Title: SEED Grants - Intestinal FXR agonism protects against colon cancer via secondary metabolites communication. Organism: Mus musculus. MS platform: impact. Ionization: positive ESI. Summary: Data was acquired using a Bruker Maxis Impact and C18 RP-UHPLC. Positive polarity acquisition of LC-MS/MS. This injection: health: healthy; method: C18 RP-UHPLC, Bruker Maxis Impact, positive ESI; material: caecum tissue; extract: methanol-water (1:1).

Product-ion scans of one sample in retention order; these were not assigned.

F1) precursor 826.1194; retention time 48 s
622.0286 = 1.000 / 188.0703 = 0.321 / 623.0315 = 0.135
205.0969 = 0.090 / 189.0717 = 0.036 / 146.0611 = 0.029
624.0361 = 0.017 / 540.0114 = 0.014 / 206.1005 = 0.012

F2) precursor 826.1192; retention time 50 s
622.0281 = 1.000 / 188.0701 = 0.317 / 623.0325 = 0.121
205.0975 = 0.075 / 189.0739 = 0.038 / 146.0596 = 0.032
624.0362 = 0.021 / 540.0038 = 0.020 / 206.1014 = 0.014

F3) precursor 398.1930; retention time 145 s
352.1869 = 1.000 / 398.1936 = 0.582 / 334.1777 = 0.326
353.1875 = 0.248 / 97.1017 = 0.172 / 316.1619 = 0.143
337.1764 = 0.137 / 110.0720 = 0.133 / 354.1925 = 0.103
318.1713 = 0.089 / 335.1774 = 0.089 / 248.0803 = 0.077
209.0888 = 0.076 / 253.1468 = 0.072 / 136.0760 = 0.064
317.1410 = 0.062 / 141.0357 = 0.057 / 252.1351 = 0.057

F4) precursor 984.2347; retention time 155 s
644.0083 = 1.000 / 363.2157 = 0.359 / 645.0123 = 0.126
364.2148 = 0.074 / 381.2247 = 0.053 / 365.2196 = 0.024
204.0906 = 0.022 / 640.0662 = 0.022 / 821.1382 = 0.022
771.1074 = 0.021 / 342.0994 = 0.021 / 362.1684 = 0.020
386.0406 = 0.020 / 217.0365 = 0.020 / 838.3292 = 0.020
607.6726 = 0.019 / 771.3275 = 0.019 / 644.2833 = 0.019

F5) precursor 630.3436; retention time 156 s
217.1183 = 1.000 / 201.1217 = 0.808 / 173.1268 = 0.764
331.1628 = 0.310 / 300.1910 = 0.174 / 297.1068 = 0.162
214.1190 = 0.154 / 218.1167 = 0.148 / 212.1027 = 0.139
199.1104 = 0.135 / 314.1295 = 0.113 / 202.1241 = 0.111
414.2366 = 0.103 / 255.0948 = 0.094 / 415.2370 = 0.080
332.1580 = 0.068 / 296.1313 = 0.067 / 167.0768 = 0.061

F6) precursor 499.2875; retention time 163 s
228.1348 = 1.000 / 173.0908 = 0.609 / 211.1075 = 0.340
200.1379 = 0.163 / 229.1383 = 0.108 / 183.1128 = 0.106
181.1355 = 0.099 / 141.1035 = 0.085 / 173.0665 = 0.085
272.1576 = 0.085 / 456.2446 = 0.078 / 282.1799 = 0.074
101.0643 = 0.072 / 452.2811 = 0.072 / 298.9841 = 0.069
249.1044 = 0.068 / 186.1260 = 0.065 / 185.1271 = 0.064

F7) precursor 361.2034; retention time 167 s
120.0796 = 1.000 / 158.0934 = 0.611 / 221.1271 = 0.569
176.1086 = 0.321 / 205.0968 = 0.302 / 215.1139 = 0.301
86.0974 = 0.218 / 175.1199 = 0.200 / 232.1402 = 0.154
172.1082 = 0.149 / 345.2260 = 0.126 / 157.1319 = 0.119
121.0846 = 0.107 / 159.0952 = 0.106 / 183.1070 = 0.106
132.0850 = 0.097 / 119.0710 = 0.093 / 177.1041 = 0.087

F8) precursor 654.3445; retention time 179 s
415.2190 = 1.000 / 284.1231 = 0.480 / 212.1389 = 0.344
155.0808 = 0.193 / 416.2221 = 0.166 / 243.1341 = 0.147
318.1655 = 0.088 / 240.1333 = 0.076 / 261.1412 = 0.066
187.0695 = 0.065 / 285.1269 = 0.058 / 397.2088 = 0.051
256.1281 = 0.044 / 195.1136 = 0.043 / 127.0863 = 0.042
302.1384 = 0.035 / 417.2251 = 0.035 / 369.2062 = 0.032

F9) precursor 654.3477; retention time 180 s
415.2166 = 1.000 / 212.1396 = 0.408 / 284.1241 = 0.402
416.2205 = 0.220 / 243.1340 = 0.177 / 155.0823 = 0.141
240.1364 = 0.104 / 397.2108 = 0.076 / 141.0675 = 0.070
302.1339 = 0.070 / 318.1660 = 0.064 / 285.1283 = 0.062
213.1412 = 0.048 / 261.1430 = 0.047 / 369.2117 = 0.046
197.1266 = 0.037 / 524.2621 = 0.036 / 159.0756 = 0.035

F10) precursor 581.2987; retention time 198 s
385.2212 = 1.000 / 120.0800 = 0.886 / 265.1553 = 0.301
187.0721 = 0.195 / 340.6723 = 0.182 / 386.2172 = 0.161
368.1927 = 0.159 / 313.2388 = 0.146 / 159.0779 = 0.135
283.1562 = 0.126 / 116.0692 = 0.106 / 296.2088 = 0.106
197.1186 = 0.094 / 522.7611 = 0.081 / 231.1129 = 0.077
565.3126 = 0.076 / 225.1668 = 0.076 / 566.3078 = 0.075

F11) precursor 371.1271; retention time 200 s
166.0850 = 1.000 / 148.0744 = 0.391 / 228.0319 = 0.145
200.0388 = 0.121 / 229.0795 = 0.116 / 175.0842 = 0.105
95.0827 = 0.087 / 136.0794 = 0.084 / 201.0636 = 0.073
164.0686 = 0.069 / 241.0438 = 0.068 / 112.1166 = 0.066
144.0607 = 0.065 / 291.1985 = 0.064 / 220.0501 = 0.063
221.1140 = 0.062 / 289.1822 = 0.062 / 79.0474 = 0.062

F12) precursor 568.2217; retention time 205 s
197.1178 = 1.000 / 198.1216 = 0.140 / 196.1116 = 0.108
183.1019 = 0.027 / 182.0929 = 0.012 / 199.1228 = 0.010

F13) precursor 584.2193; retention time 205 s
197.1180 = 1.000 / 196.1115 = 0.123 / 198.1206 = 0.111
558.0096 = 0.027 / 104.0517 = 0.027 / 217.1175 = 0.023
127.0849 = 0.021 / 360.1786 = 0.019 / 136.0763 = 0.018
110.0721 = 0.018 / 183.1000 = 0.017 / 182.0936 = 0.016
225.0969 = 0.015 / 494.2698 = 0.015 / 211.1330 = 0.015
233.1526 = 0.015 / 86.0598 = 0.015 / 407.1896 = 0.014

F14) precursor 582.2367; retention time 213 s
211.1338 = 1.000 / 197.1178 = 0.282 / 212.1383 = 0.208
210.1276 = 0.127 / 196.1114 = 0.097 / 198.1221 = 0.088
213.1415 = 0.027 / 456.2780 = 0.024 / 120.0825 = 0.021
195.1028 = 0.019 / 86.0998 = 0.017 / 340.1978 = 0.016
387.6944 = 0.016 / 173.1283 = 0.015 / 314.2009 = 0.014
193.1350 = 0.013 / 291.1868 = 0.013 / 502.9123 = 0.013

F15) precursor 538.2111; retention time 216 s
197.1180 = 1.000 / 458.2537 = 0.199 / 198.1210 = 0.163
183.1031 = 0.098 / 196.1126 = 0.077 / 459.2555 = 0.053
501.3691 = 0.027 / 457.2440 = 0.026 / 183.1521 = 0.014
460.2604 = 0.014 / 182.0960 = 0.012 / 116.0703 = 0.011
502.3652 = 0.011 / 197.1690 = 0.011 / 120.0827 = 0.011
217.1519 = 0.011 / 337.2565 = 0.011

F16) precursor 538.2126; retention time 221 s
197.1175 = 1.000 / 196.1122 = 0.104 / 198.1216 = 0.103
183.1008 = 0.036 / 536.4401 = 0.027 / 173.1276 = 0.024
199.1266 = 0.015 / 483.0799 = 0.012 / 239.1369 = 0.011
181.0840 = 0.011 / 225.1070 = 0.011 / 458.2612 = 0.010

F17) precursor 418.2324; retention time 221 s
294.1554 = 1.000 / 193.0966 = 0.698 / 249.1572 = 0.416
418.2358 = 0.217 / 194.0999 = 0.172 / 159.0915 = 0.169
293.1510 = 0.161 / 247.1404 = 0.160 / 205.0978 = 0.135
295.1595 = 0.098 / 188.0691 = 0.094 / 319.1686 = 0.093
207.1132 = 0.082 / 321.1751 = 0.082 / 416.2688 = 0.077
235.1097 = 0.072 / 275.1399 = 0.072 / 180.0985 = 0.066

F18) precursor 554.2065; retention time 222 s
183.1021 = 1.000 / 184.1012 = 0.142 / 197.1241 = 0.133
213.1232 = 0.092 / 132.0844 = 0.092 / 210.1326 = 0.087
182.0961 = 0.079 / 410.2312 = 0.078 / 290.1106 = 0.075
242.0912 = 0.070 / 359.1067 = 0.069 / 499.3491 = 0.064
186.0681 = 0.062 / 222.1358 = 0.060 / 507.3257 = 0.060
452.1927 = 0.057 / 483.2386 = 0.057 / 288.0930 = 0.056

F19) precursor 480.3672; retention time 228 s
480.3655 = 1.000 / 269.1899 = 0.232 / 271.2059 = 0.208
367.2700 = 0.174 / 253.1868 = 0.166 / 385.2712 = 0.164
110.0703 = 0.151 / 183.1006 = 0.137 / 421.2898 = 0.137
216.1783 = 0.134 / 265.1549 = 0.134 / 173.1345 = 0.127
185.1339 = 0.121 / 217.1627 = 0.113 / 438.2876 = 0.110
227.1475 = 0.104 / 149.1325 = 0.103 / 287.1977 = 0.103

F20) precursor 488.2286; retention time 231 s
183.1022 = 1.000 / 184.1053 = 0.115 / 182.0963 = 0.104
272.1286 = 0.011

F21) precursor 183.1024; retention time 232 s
183.1028 = 1.000 / 166.0755 = 0.877 / 181.0857 = 0.693
165.0697 = 0.447 / 168.0770 = 0.242 / 167.0808 = 0.237
142.0755 = 0.220 / 180.0797 = 0.217 / 154.0732 = 0.213
164.0607 = 0.122 / 169.0621 = 0.119 / 130.9991 = 0.090
156.0934 = 0.085 / 116.9486 = 0.082 / 169.0961 = 0.068
131.9724 = 0.067 / 115.0410 = 0.066 / 141.0673 = 0.065

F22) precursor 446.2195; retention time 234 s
183.1022 = 1.000 / 184.1062 = 0.145 / 182.0963 = 0.112
181.0876 = 0.020 / 185.1062 = 0.012

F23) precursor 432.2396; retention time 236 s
308.1706 = 1.000 / 263.1755 = 0.831 / 193.0968 = 0.658
194.1030 = 0.562 / 309.1793 = 0.500 / 183.1014 = 0.478
168.1008 = 0.299 / 291.1702 = 0.295 / 205.0973 = 0.170
307.1615 = 0.151 / 264.1789 = 0.146 / 310.1805 = 0.116
261.1586 = 0.107 / 207.1142 = 0.104 / 321.1785 = 0.100
108.0813 = 0.098 / 150.0891 = 0.091 / 180.0989 = 0.089

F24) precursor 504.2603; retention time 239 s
197.1173 = 1.000 / 198.1200 = 0.152 / 196.1127 = 0.142
183.1018 = 0.055 / 449.2894 = 0.017 / 381.1631 = 0.016
213.1109 = 0.014 / 207.1113 = 0.013 / 199.1257 = 0.012
251.1023 = 0.011 / 181.0868 = 0.010

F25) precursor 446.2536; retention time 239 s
183.1019 = 1.000 / 184.1057 = 0.172 / 182.0966 = 0.120
429.2626 = 0.026 / 151.0963 = 0.019 / 181.0914 = 0.015
430.2680 = 0.012 / 211.0642 = 0.011 / 446.2529 = 0.010

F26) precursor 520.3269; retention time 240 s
197.1186 = 1.000 / 114.0574 = 0.382 / 144.1010 = 0.293
198.1201 = 0.202 / 520.3257 = 0.175 / 142.0837 = 0.154
115.0844 = 0.135 / 116.0725 = 0.117 / 469.3459 = 0.114
84.0824 = 0.112 / 424.2828 = 0.111 / 503.3490 = 0.106
126.0899 = 0.103 / 353.2481 = 0.100 / 196.1136 = 0.097
175.0854 = 0.088 / 488.2450 = 0.087 / 109.0630 = 0.084

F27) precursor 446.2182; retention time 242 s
183.1021 = 1.000 / 184.1057 = 0.155 / 182.0960 = 0.111
151.0606 = 0.016 / 116.0695 = 0.011

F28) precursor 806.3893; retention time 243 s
245.0792 = 1.000 / 344.1429 = 0.687 / 773.3453 = 0.614
773.8483 = 0.372 / 219.1505 = 0.359 / 120.0814 = 0.346
215.1399 = 0.262 / 774.3458 = 0.252 / 187.1452 = 0.243
227.0639 = 0.231 / 199.0713 = 0.217 / 247.1437 = 0.211
457.2273 = 0.201 / 719.3713 = 0.198 / 375.2281 = 0.188
326.1379 = 0.170 / 310.2107 = 0.166 / 175.1176 = 0.147

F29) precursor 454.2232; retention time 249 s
183.1020 = 1.000 / 184.1062 = 0.142 / 182.0961 = 0.109
351.1820 = 0.030 / 333.1741 = 0.020 / 369.1978 = 0.019
181.0873 = 0.015

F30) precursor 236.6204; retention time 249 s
183.1026 = 1.000 / 166.0755 = 0.331 / 184.1063 = 0.208
199.0733 = 0.192 / 182.0946 = 0.172 / 167.0787 = 0.102
165.0698 = 0.071 / 181.0893 = 0.067 / 146.0586 = 0.045
168.0795 = 0.043 / 200.0758 = 0.043 / 169.0879 = 0.024
162.0534 = 0.024 / 198.0650 = 0.022 / 163.0614 = 0.020
81.0709 = 0.018 / 180.0812 = 0.018 / 117.0586 = 0.016

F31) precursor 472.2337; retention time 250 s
183.1022 = 1.000 / 182.0959 = 0.133 / 184.1057 = 0.125

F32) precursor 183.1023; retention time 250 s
183.1036 = 1.000 / 166.0770 = 0.669 / 181.0872 = 0.238
180.0809 = 0.202 / 154.0736 = 0.150 / 165.0740 = 0.112
167.0830 = 0.099 / 141.0827 = 0.087 / 142.0711 = 0.084
168.0741 = 0.084 / 136.9508 = 0.060 / 148.9556 = 0.058
116.0627 = 0.056 / 143.0719 = 0.056 / 130.0728 = 0.055
181.0604 = 0.054 / 128.9382 = 0.049 / 118.0695 = 0.048

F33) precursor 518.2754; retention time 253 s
211.1335 = 1.000 / 197.1178 = 0.401 / 424.2826 = 0.340
212.1371 = 0.188 / 210.1282 = 0.134 / 198.1213 = 0.094
196.1088 = 0.083 / 518.2789 = 0.082 / 456.2763 = 0.072
183.1034 = 0.055 / 406.2718 = 0.037 / 500.2708 = 0.030
458.2617 = 0.029 / 457.2783 = 0.027 / 501.2640 = 0.023
225.1071 = 0.022 / 209.0784 = 0.021 / 177.0909 = 0.020

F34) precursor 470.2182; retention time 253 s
183.1022 = 1.000 / 182.0968 = 0.130 / 184.1056 = 0.113

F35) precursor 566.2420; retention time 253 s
211.1337 = 1.000 / 212.1373 = 0.153 / 210.1279 = 0.109
197.1179 = 0.090 / 440.2819 = 0.017 / 213.1404 = 0.016
159.0770 = 0.014 / 277.0756 = 0.013 / 196.1117 = 0.013
513.3311 = 0.011 / 495.3200 = 0.011 / 198.1195 = 0.010

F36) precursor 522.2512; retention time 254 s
424.2844 = 1.000 / 425.2856 = 0.174 / 406.2736 = 0.121
520.3168 = 0.076 / 522.2578 = 0.065 / 147.1140 = 0.064
426.2957 = 0.055 / 183.1029 = 0.054 / 211.1349 = 0.049
197.1177 = 0.039 / 503.3853 = 0.034 / 133.0602 = 0.032
337.2520 = 0.032 / 198.1162 = 0.032 / 212.1409 = 0.032
351.1769 = 0.031 / 136.0755 = 0.028 / 485.3744 = 0.027

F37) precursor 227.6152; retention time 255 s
183.1020 = 1.000 / 182.0933 = 0.161 / 166.0741 = 0.149
184.1104 = 0.135 / 167.0773 = 0.114 / 181.0878 = 0.110
132.0426 = 0.079 / 165.0695 = 0.064 / 146.0617 = 0.063
172.0416 = 0.061 / 199.0798 = 0.059 / 107.0810 = 0.055
147.0450 = 0.053 / 92.0561 = 0.051 / 116.0506 = 0.046
156.0844 = 0.044 / 144.0490 = 0.043 / 183.0751 = 0.039

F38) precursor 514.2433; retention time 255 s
211.1336 = 1.000 / 210.1272 = 0.128 / 212.1367 = 0.126
197.1188 = 0.122 / 156.0760 = 0.057 / 196.1113 = 0.036
183.1025 = 0.028 / 198.1203 = 0.022 / 213.1424 = 0.018
514.2490 = 0.015 / 211.0986 = 0.015 / 497.3295 = 0.014
482.2228 = 0.013 / 110.0725 = 0.011 / 481.2194 = 0.011
238.0872 = 0.010

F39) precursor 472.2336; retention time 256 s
183.1024 = 1.000 / 184.1057 = 0.138 / 182.0959 = 0.117
181.0870 = 0.010

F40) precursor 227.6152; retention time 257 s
183.1026 = 1.000 / 166.0760 = 0.361 / 182.0964 = 0.223
199.0722 = 0.155 / 144.0441 = 0.112 / 184.1093 = 0.110
172.0396 = 0.098 / 165.0677 = 0.083 / 116.0480 = 0.070
180.0808 = 0.062 / 167.0809 = 0.058 / 91.0576 = 0.051
181.0857 = 0.047 / 154.0730 = 0.037 / 134.0638 = 0.036
146.0603 = 0.030 / 81.0696 = 0.029 / 145.0867 = 0.027

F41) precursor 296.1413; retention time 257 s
197.1185 = 1.000 / 183.1027 = 0.327 / 198.1222 = 0.212
230.1564 = 0.146 / 196.1108 = 0.130 / 182.0912 = 0.108
181.0875 = 0.066 / 155.0828 = 0.056 / 195.1028 = 0.053
211.1292 = 0.032 / 184.1065 = 0.028 / 168.0963 = 0.025
83.0841 = 0.025 / 215.0817 = 0.025 / 120.0809 = 0.025
121.0816 = 0.024 / 164.0688 = 0.021 / 133.0334 = 0.020

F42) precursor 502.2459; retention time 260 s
197.1176 = 1.000 / 198.1215 = 0.173 / 196.1118 = 0.107
213.1168 = 0.066 / 144.0804 = 0.046 / 183.1020 = 0.044
274.1893 = 0.040 / 183.1470 = 0.038 / 201.1031 = 0.036
104.0541 = 0.035 / 342.1840 = 0.033 / 272.1301 = 0.032
407.3274 = 0.030 / 211.1313 = 0.030 / 225.1174 = 0.028
161.1096 = 0.027 / 353.2448 = 0.027 / 371.2497 = 0.027

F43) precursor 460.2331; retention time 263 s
197.1179 = 1.000 / 183.1018 = 0.190 / 198.1207 = 0.130
196.1124 = 0.101 / 184.1052 = 0.032 / 182.0958 = 0.029
460.2297 = 0.016 / 199.1244 = 0.011

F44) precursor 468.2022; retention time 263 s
183.1024 = 1.000 / 184.1061 = 0.126 / 182.0959 = 0.122
369.1950 = 0.038 / 351.1816 = 0.036 / 387.2030 = 0.021
145.1020 = 0.016 / 337.2538 = 0.014 / 185.1101 = 0.014
173.1369 = 0.012 / 319.2395 = 0.010 / 352.1915 = 0.010

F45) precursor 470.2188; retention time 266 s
183.1021 = 1.000 / 184.1062 = 0.126 / 182.0955 = 0.116

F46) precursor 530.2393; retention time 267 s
225.1129 = 1.000 / 183.1020 = 0.348 / 226.1142 = 0.227
197.1179 = 0.136 / 184.0873 = 0.097 / 224.1045 = 0.087
184.1040 = 0.085 / 528.3495 = 0.073 / 182.0944 = 0.066
156.0771 = 0.065 / 353.2405 = 0.041 / 513.3449 = 0.026
213.1255 = 0.024 / 411.1992 = 0.024 / 295.0988 = 0.022
318.1039 = 0.022 / 159.1170 = 0.022 / 136.0737 = 0.021

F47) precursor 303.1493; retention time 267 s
197.1174 = 1.000 / 211.1340 = 0.540 / 212.1383 = 0.206
198.1219 = 0.167 / 196.1118 = 0.160 / 230.1538 = 0.074
183.1026 = 0.068 / 210.1263 = 0.052 / 119.0726 = 0.048
213.1421 = 0.035 / 286.1577 = 0.031 / 195.1023 = 0.028
185.1174 = 0.024 / 174.0925 = 0.023 / 120.0800 = 0.021
194.0916 = 0.020 / 118.0728 = 0.019 / 144.0836 = 0.019

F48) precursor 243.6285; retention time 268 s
183.1022 = 1.000 / 197.1180 = 0.356 / 182.0957 = 0.170
184.1059 = 0.154 / 198.1222 = 0.077 / 196.1115 = 0.063
181.0867 = 0.056 / 166.0741 = 0.044 / 163.0615 = 0.031
146.0597 = 0.031 / 169.0897 = 0.024 / 168.0829 = 0.023
147.0436 = 0.022 / 167.0783 = 0.016 / 155.0836 = 0.016
162.0531 = 0.016 / 131.0713 = 0.014 / 154.0758 = 0.013

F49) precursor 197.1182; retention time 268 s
197.1185 = 1.000 / 182.0940 = 0.414 / 155.0837 = 0.377
181.0874 = 0.270 / 154.0762 = 0.175 / 166.0754 = 0.129
195.1056 = 0.072 / 156.0866 = 0.058 / 168.0909 = 0.056
180.0814 = 0.048 / 183.0981 = 0.044 / 167.0798 = 0.037
165.0713 = 0.036 / 144.0415 = 0.027 / 153.0690 = 0.017
169.0647 = 0.017 / 169.0971 = 0.017 / 141.0648 = 0.016

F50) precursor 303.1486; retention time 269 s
197.1185 = 1.000 / 211.1347 = 0.500 / 212.1384 = 0.187
198.1227 = 0.176 / 183.1019 = 0.129 / 196.1115 = 0.116
120.0812 = 0.099 / 210.1290 = 0.064 / 98.0545 = 0.059
221.1478 = 0.046 / 190.1581 = 0.042 / 185.1239 = 0.042
146.1043 = 0.041 / 230.1525 = 0.041 / 184.1061 = 0.039
286.1561 = 0.038 / 243.0661 = 0.037 / 161.0874 = 0.036

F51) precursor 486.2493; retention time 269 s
197.1180 = 1.000 / 196.1119 = 0.136 / 198.1215 = 0.134
183.1027 = 0.021 / 182.0951 = 0.011

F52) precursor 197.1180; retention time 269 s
197.1178 = 1.000 / 182.0941 = 0.709 / 155.0840 = 0.583
154.0771 = 0.296 / 181.0870 = 0.266 / 195.1016 = 0.172
168.0906 = 0.138 / 180.0806 = 0.122 / 167.0788 = 0.119
166.0737 = 0.093 / 183.0901 = 0.073 / 153.0660 = 0.068
156.0948 = 0.062 / 194.0980 = 0.052 / 144.0439 = 0.047
165.0668 = 0.041 / 116.0724 = 0.037 / 169.0995 = 0.036

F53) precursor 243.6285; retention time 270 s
183.1024 = 1.000 / 182.0948 = 0.327 / 197.1178 = 0.208
184.1062 = 0.108 / 196.1131 = 0.054 / 91.0464 = 0.048
166.0753 = 0.040 / 198.1215 = 0.040 / 156.0851 = 0.038
170.0777 = 0.033 / 228.2319 = 0.033 / 180.0829 = 0.030
165.0712 = 0.027 / 163.0617 = 0.026 / 146.0576 = 0.024
148.0772 = 0.022 / 181.0870 = 0.022 / 155.0816 = 0.022

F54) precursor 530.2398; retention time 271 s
225.1124 = 1.000 / 183.1020 = 0.322 / 226.1149 = 0.118
184.0853 = 0.081 / 224.1061 = 0.073 / 182.0967 = 0.061
142.9381 = 0.057 / 241.1413 = 0.042 / 197.1197 = 0.031
447.2686 = 0.014 / 227.1205 = 0.014 / 156.0732 = 0.014
119.0915 = 0.013 / 185.0896 = 0.013 / 411.2491 = 0.012
429.2622 = 0.012 / 177.0779 = 0.012 / 209.1369 = 0.012

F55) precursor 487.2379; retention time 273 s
197.1180 = 1.000 / 198.1213 = 0.199 / 371.2573 = 0.183
353.2473 = 0.074 / 196.1122 = 0.055 / 372.2605 = 0.048
335.2366 = 0.025 / 354.2512 = 0.021 / 199.1239 = 0.016
259.1701 = 0.014 / 407.3288 = 0.013 / 182.0953 = 0.013
159.1163 = 0.011

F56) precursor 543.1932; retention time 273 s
445.2252 = 1.000 / 525.1809 = 0.710 / 427.2146 = 0.650
543.1917 = 0.573 / 446.2286 = 0.319 / 428.2176 = 0.283
197.1167 = 0.262 / 463.2380 = 0.261 / 183.1021 = 0.233
409.2104 = 0.167 / 447.2287 = 0.113 / 237.1104 = 0.111
443.1903 = 0.104 / 526.1848 = 0.104 / 444.1953 = 0.092
182.0993 = 0.090 / 464.2428 = 0.082 / 371.2580 = 0.079

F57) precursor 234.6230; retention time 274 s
183.1024 = 1.000 / 197.1174 = 0.449 / 182.0950 = 0.240
184.1056 = 0.140 / 144.0431 = 0.100 / 92.0525 = 0.087
198.1251 = 0.081 / 181.0879 = 0.076 / 172.0410 = 0.072
91.0460 = 0.064 / 200.1055 = 0.064 / 180.0789 = 0.057
196.1086 = 0.056 / 155.0710 = 0.050 / 146.0577 = 0.041
81.0681 = 0.040 / 128.0483 = 0.040 / 118.0659 = 0.039

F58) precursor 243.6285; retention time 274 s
183.1021 = 1.000 / 197.1184 = 0.796 / 182.0954 = 0.265
172.0392 = 0.173 / 184.1061 = 0.170 / 198.1213 = 0.147
196.1120 = 0.132 / 99.0623 = 0.096 / 144.0447 = 0.089
181.0877 = 0.078 / 170.0779 = 0.076 / 116.0497 = 0.062
200.1055 = 0.048 / 91.0478 = 0.042 / 166.0755 = 0.039
155.0828 = 0.034 / 163.0629 = 0.034 / 146.0589 = 0.032

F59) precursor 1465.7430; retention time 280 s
373.2733 = 1.000 / 374.2769 = 0.243 / 355.2628 = 0.229
781.5583 = 0.223 / 879.5264 = 0.112 / 782.5657 = 0.103
356.2671 = 0.064 / 880.5265 = 0.064 / 391.2838 = 0.044
977.4908 = 0.035 / 799.5716 = 0.034 / 375.2817 = 0.033
783.5656 = 0.027 / 763.5526 = 0.020 / 881.5319 = 0.019
800.5770 = 0.017 / 392.2924 = 0.012 / 897.5397 = 0.011

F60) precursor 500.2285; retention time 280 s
211.0973 = 1.000 / 212.1013 = 0.115 / 210.0915 = 0.103
183.1027 = 0.080 / 197.1174 = 0.059 / 184.0888 = 0.050
380.2945 = 0.035 / 337.2509 = 0.027 / 444.2949 = 0.025
182.0950 = 0.018 / 381.2968 = 0.016 / 338.2556 = 0.015
213.1075 = 0.013 / 319.2424 = 0.011 / 398.3063 = 0.011
